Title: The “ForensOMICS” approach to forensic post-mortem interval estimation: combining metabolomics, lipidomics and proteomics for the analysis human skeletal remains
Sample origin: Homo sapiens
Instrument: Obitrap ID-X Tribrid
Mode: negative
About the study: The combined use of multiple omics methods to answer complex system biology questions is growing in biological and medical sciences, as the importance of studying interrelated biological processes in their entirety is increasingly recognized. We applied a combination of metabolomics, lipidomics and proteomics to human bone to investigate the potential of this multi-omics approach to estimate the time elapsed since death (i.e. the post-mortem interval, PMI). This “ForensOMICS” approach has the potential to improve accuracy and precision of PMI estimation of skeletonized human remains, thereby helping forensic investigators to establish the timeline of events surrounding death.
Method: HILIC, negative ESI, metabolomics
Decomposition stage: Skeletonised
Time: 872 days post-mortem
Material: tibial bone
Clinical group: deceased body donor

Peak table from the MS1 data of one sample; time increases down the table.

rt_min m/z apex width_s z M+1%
8.44 694.597 9.9e5 5 1 47
8.44 684.568 5.3e5 5 1 45
8.45 739.622 1.4e6 8 1 52
8.46 598.539 3.2e5 5 1 49
8.56 627.529 1.1e6 8 1 35
8.56 732.552 4.7e5 5 1 48
8.57 600.511 2.4e6 7 1 38
8.58 610.539 7.0e6 6 1 39
8.58 724.517 4.6e5 8 1 54
8.58 678.527 3.9e5 7 1 42
8.58 858.620 3.6e6 5 1 54
8.58 926.607 5.9e5 6 1 59
8.58 672.576 4.1e5 5 1 42
8.60 686.592 4.0e5 4 1 48
8.61 743.581 5.7e5 13 1 51
8.62 843.656 1.0e6 5 1 58
8.63 645.617 7.6e5 5 1 47
8.63 652.549 4.9e5 6 1 48
8.63 563.539 3.4e5 11 1 38
8.65 537.523 3.3e5 5 1 42
8.66 636.555 6.4e5 7 1 40
8.67 771.612 5.4e5 6 1 55
8.67 817.641 3.9e5 5 1 55
8.67 632.487 3.8e5 5 1 42
8.69 1006.729 8.6e5 12 1 61
8.72 770.568 5.8e5 5 1 49
8.73 716.602 2.5e6 5 1 47
8.73 706.574 1.5e6 5 1 47
8.73 784.585 1.0e6 5 1 45
8.73 670.597 4.9e5 5 1 41
8.74 739.622 1.6e6 6 1 52
8.80 708.613 9.5e5 5 1 48
8.80 725.605 5.4e5 7 - -
8.80 698.584 5.2e5 5 - -
8.84 612.555 9.0e5 6 1 40
8.84 602.526 3.5e5 6 1 41
8.85 609.555 5.5e5 4 1 43
8.85 682.596 3.9e5 5 1 43
8.85 1016.721 3.7e5 5 1 60
8.89 1020.744 9.3e5 5 1 57
8.89 683.421 3.6e5 105 1 56
8.91 842.688 3.3e5 5 1 53
8.92 739.622 3.3e5 5 1 51
8.93 624.555 4.9e5 7 1 47
8.94 688.563 4.2e5 5 1 44
8.96 698.591 8.9e5 5 1 43
8.96 686.592 3.4e5 5 1 49
8.98 857.672 4.7e6 5 1 53
8.98 925.659 8.1e5 5 1 59
9.00 612.555 8.0e5 5 1 43
9.00 870.664 4.7e5 5 1 54
9.00 1033.728 3.1e5 5 1 56
9.01 636.555 7.3e5 6 1 41
9.03 831.657 2.9e6 5 1 51
9.03 899.643 5.0e5 6 1 51
9.04 551.539 1.0e6 6 1 40
9.04 577.554 5.4e5 12 1 44
9.04 844.648 3.6e5 5 1 54
9.07 730.618 2.5e6 5 1 47
9.07 720.589 1.3e6 5 1 48
9.07 684.612 4.6e5 5 1 44
9.08 798.604 3.3e5 5 1 55
9.16 1034.760 5.2e5 9 1 63
9.17 854.669 1.2e6 5 1 55
9.17 844.640 3.1e5 5 1 60
9.21 696.612 5.4e5 5 1 46
9.21 739.621 4.2e5 9 1 49
9.21 859.687 3.7e5 5 1 61
9.23 828.654 6.9e5 5 1 52
9.25 664.586 2.0e6 5 1 45
9.25 654.558 7.8e5 5 - -
9.26 655.561 5.7e5 9 - -
9.26 725.606 4.1e5 6 - -
9.28 771.612 8.5e5 5 1 53
9.29 700.607 1.0e7 5 1 47
9.29 690.579 4.0e6 5 1 43
9.29 638.571 3.5e6 6 1 46
9.29 768.594 1.2e6 5 1 52
9.29 654.601 7.0e5 5 1 40
9.29 712.607 6.3e5 5 1 41
9.29 814.584 4.2e5 5 1 65
9.30 628.542 1.0e6 6 1 46
9.30 717.597 9.3e5 5 1 49
9.31 680.574 8.9e5 5 - -
9.32 690.603 1.6e6 6 1 51
9.33 549.498 6.6e5 5 1 37
9.34 681.577 5.5e5 9 - -
9.35 726.622 5.1e5 6 1 51
9.36 845.672 1.3e6 5 1 49
9.37 858.664 6.0e5 5 1 48
9.39 744.634 2.0e7 5 1 48
9.39 734.605 8.4e6 5 1 48
9.39 698.628 3.2e6 5 1 46
9.39 812.620 2.5e6 5 1 52
9.39 761.623 1.4e6 5 1 53
9.39 858.610 6.2e5 5 1 62
9.39 783.644 6.0e5 5 1 48
9.39 772.483 4.4e5 96 1 63
9.40 880.607 4.9e5 5 1 50
9.42 700.635 3.3e5 5 1 13
9.44 527.445 1.6e7 5 1 40
9.50 739.622 4.9e5 6 1 61
9.50 710.628 8.7e5 6 1 52
9.51 1018.737 3.6e5 5 1 58
9.52 640.586 7.0e5 5 1 42
9.52 700.599 4.0e5 5 - -
9.52 842.669 4.0e5 4 1 53
9.52 701.602 3.6e5 6 1 52
9.55 684.612 1.6e6 4 1 47
9.55 674.584 6.8e5 5 1 44
9.55 708.612 5.3e5 6 1 57
9.56 678.602 3.7e6 5 1 47
9.56 668.573 1.4e6 5 1 46
9.56 695.592 5.2e5 5 1 39
9.60 714.623 6.9e6 5 1 47
9.60 704.594 3.4e6 5 1 42
9.60 726.623 1.6e6 5 1 50
9.60 782.610 8.2e5 5 1 46
9.60 716.594 7.2e5 5 1 43
9.60 731.613 6.7e5 5 1 41
9.60 668.616 5.1e5 5 1 47
9.60 682.596 4.7e5 6 1 54
9.60 828.599 3.3e5 5 1 60
9.61 652.586 1.1e6 6 1 47
9.61 642.558 3.8e5 6 1 51
9.66 859.688 3.8e6 5 1 54
9.66 872.680 1.5e6 5 1 57
9.66 927.675 6.9e5 5 1 54
9.66 640.586 5.8e5 5 1 53
9.70 758.649 1.5e6 5 1 52
9.71 748.620 9.1e5 5 1 49
9.72 605.586 6.4e5 10 1 49
9.75 691.535 4.8e5 120 - -
9.76 579.570 3.3e5 6 1 43
9.80 631.601 4.7e5 13 1 50
9.81 856.685 1.0e6 5 1 59
9.81 952.754 3.9e5 5 1 58
9.85 682.589 4.0e6 5 1 48
9.85 709.608 1.3e6 5 1 42
9.85 676.623 6.3e5 5 1 41
9.85 698.627 6.1e5 5 1 52
9.86 692.618 1.5e7 5 1 48
9.86 760.605 8.0e5 5 1 48
9.86 806.592 4.0e5 3 1 52
9.88 650.607 4.1e5 6 1 49
9.89 718.610 7.7e6 6 1 46
9.89 796.626 3.1e6 5 1 49
9.89 682.631 1.7e6 5 1 47
9.89 745.629 1.5e6 6 1 50
9.89 842.615 7.2e5 5 1 60
9.90 728.639 2.8e7 5 1 47
9.90 864.612 5.8e5 5 1 49
9.90 767.649 5.8e5 6 1 63
9.90 696.612 5.0e5 5 1 50
9.90 858.595 3.7e5 5 1 52
9.91 666.602 9.4e6 5 1 44
9.91 734.588 3.7e5 6 1 52
9.91 1021.773 4.1e5 5 1 66
9.92 656.573 1.7e6 6 1 45
9.98 772.664 2.0e6 5 1 52
9.98 577.529 1.7e6 5 1 43
9.99 762.636 1.1e6 5 1 55
10.07 694.633 6.9e5 6 1 49
10.11 668.618 8.5e5 5 1 45
10.12 696.605 4.9e5 5 - -
10.13 712.644 5.9e6 5 1 47
10.13 702.615 2.4e6 5 1 48
10.13 706.633 1.1e6 5 1 54
10.13 729.634 6.1e5 5 1 48
10.13 780.631 5.7e5 5 1 49
10.16 742.654 2.0e6 5 1 51
10.16 732.626 1.0e6 5 1 45
10.16 700.600 7.8e5 6 1 43
10.17 710.628 1.5e6 6 1 48
10.18 697.608 5.9e5 7 1 48
10.19 680.618 4.6e6 5 1 46
10.19 670.589 1.7e6 5 1 46
10.21 694.633 7.6e5 7 1 47
10.25 668.618 1.3e6 5 1 43
10.25 658.589 5.0e5 5 1 37
10.35 633.617 7.3e5 9 1 49
10.36 660.636 3.3e5 11 1 23
10.38 659.633 6.2e5 11 - -
10.38 682.633 3.4e5 6 1 44
10.39 720.649 9.7e5 5 1 55
10.39 726.659 5.3e5 5 1 50
10.39 710.620 4.4e5 4 - -
10.42 746.641 1.0e6 5 1 50
10.42 842.698 4.6e5 4 1 58
10.43 756.670 2.0e6 5 1 55
10.43 852.727 8.4e5 5 1 56
10.44 678.639 7.8e5 5 1 51
10.45 694.633 1.3e7 5 1 48
10.45 684.605 4.1e6 5 1 47
10.45 711.623 1.3e6 5 1 40
10.45 762.620 7.8e5 5 1 43
10.45 808.613 4.4e5 5 1 64
10.46 479.482 3.4e5 5 1 31
10.50 561.534 4.6e5 5 1 40
10.50 682.633 4.6e5 5 1 41
10.51 677.549 4.0e5 5 1 45
10.57 605.561 7.8e5 5 1 41
10.64 696.649 1.9e6 5 1 45
10.64 686.620 7.9e5 5 1 42
10.66 763.574 1.5e6 107 - -
10.66 740.675 8.3e5 5 1 50
10.66 730.646 3.4e5 5 1 50
10.70 764.576 8.9e5 116 - -
10.72 708.649 9.3e5 5 1 47
10.72 698.620 4.2e5 5 1 50
10.78 686.620 3.3e5 4 - -
10.82 836.732 3.5e5 5 1 56
10.86 781.684 1.3e6 6 1 63
10.86 687.664 6.3e5 9 1 59
10.86 753.545 4.6e5 77 1 58
10.86 765.576 3.8e5 107 - -
10.87 661.648 6.0e5 7 1 49
10.97 722.664 4.2e5 5 1 49
11.01 824.732 3.1e5 5 1 53
11.07 589.565 3.7e5 5 1 43
11.21 807.623 6.1e5 105 - -
11.36 805.621 2.0e6 126 - -
11.36 795.592 6.2e5 79 1 68
11.36 741.711 3.7e5 9 1 49
11.37 715.695 7.1e5 7 1 55
11.37 801.659 6.4e5 6 1 57
11.45 797.591 3.2e5 83 - -
11.48 806.623 1.3e6 119 - -
11.54 815.674 5.0e5 6 1 57
11.54 547.544 3.7e5 5 1 36
11.84 769.742 6.0e5 9 1 64
11.88 743.726 7.5e5 8 1 66
12.05 835.613 8.7e5 128 1 65
12.23 877.660 2.0e6 144 - -
12.34 797.773 9.0e5 9 1 64
12.34 823.789 4.0e5 10 1 60
12.38 771.757 8.3e5 8 1 59
12.49 1053.881 1.9e6 5 1 80
12.50 878.662 1.3e6 141 1 52
12.80 825.804 1.1e6 9 1 60
12.83 851.819 6.5e5 10 1 66
12.86 799.789 8.2e5 7 1 65
13.26 879.850 1.7e6 9 1 64
13.29 853.835 1.6e6 8 1 65
13.29 905.866 6.2e5 10 1 71
13.34 827.820 5.0e5 8 1 63
13.49 919.707 1.2e6 122 1 73
13.49 893.866 3.5e5 8 1 74
13.50 867.851 3.5e5 7 1 67
13.60 921.709 4.7e5 123 - -
13.70 907.882 2.3e6 9 1 71
13.72 933.897 6.4e5 9 1 65
13.75 881.866 2.3e6 8 1 63
13.82 855.850 4.5e5 8 1 70
13.91 921.897 4.3e5 7 1 72
13.98 895.882 3.3e5 8 1 59
14.13 935.913 1.9e6 8 1 71
14.20 909.897 1.5e6 7 1 67
14.30 883.882 4.2e5 8 1 71
14.64 937.929 3.3e5 7 1 76
